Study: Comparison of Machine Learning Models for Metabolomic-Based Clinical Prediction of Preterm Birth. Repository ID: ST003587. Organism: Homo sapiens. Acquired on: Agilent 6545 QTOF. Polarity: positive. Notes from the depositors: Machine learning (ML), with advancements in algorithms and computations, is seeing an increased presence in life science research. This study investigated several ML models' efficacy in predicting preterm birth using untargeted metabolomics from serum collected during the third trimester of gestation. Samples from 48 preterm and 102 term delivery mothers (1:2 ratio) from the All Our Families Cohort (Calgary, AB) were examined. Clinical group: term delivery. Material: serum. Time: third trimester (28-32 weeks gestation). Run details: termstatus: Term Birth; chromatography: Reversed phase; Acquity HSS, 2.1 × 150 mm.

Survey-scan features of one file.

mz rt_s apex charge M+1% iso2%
407.331 785 3.1e2 - - -
310.310 785 2.7e2 - - -
247.167 786 2.9e2 - - -
388.211 786 3.4e2 - - -
339.182 787 1.1e3 1 23 37
406.328 787 1.1e3 - - -
254.247 787 4.2e2 - - -
118.086 787 3.2e2 - - -
337.103 787 3.0e2 - - -
269.208 787 3.4e2 - - -
563.427 788 8.0e2 - - -
407.169 788 7.2e2 - - -
184.889 788 3.1e2 - - -
282.278 789 2.6e2 - - -
128.963 790 2.9e2 - - -
640.213 790 2.7e2 - - -
80.947 791 2.8e2 - - -
101.071 792 3.4e2 - - -
352.897 793 3.7e2 - - -
504.321 793 3.2e2 - - -
313.235 794 2.4e2 - - -
119.125 795 2.8e2 - - -
187.984 795 2.6e2 - - -
523.599 796 2.5e2 - - -
282.278 797 3.2e2 - - -
247.167 798 3.2e2 - - -
111.020 800 3.1e2 - - -
116.972 800 3.0e2 - - -
282.278 800 3.0e2 - - -
145.985 802 3.3e2 - - -
684.201 802 3.3e2 - - -
124.087 802 1.1e3 - - -
113.947 802 2.9e2 - - -
337.104 803 3.8e2 - - -
187.983 804 3.3e2 - - -
111.020 805 4.8e2 - - -
269.208 805 4.4e2 - - -
201.976 805 2.8e2 - - -
90.976 806 3.4e2 - - -
244.885 806 2.7e2 - - -
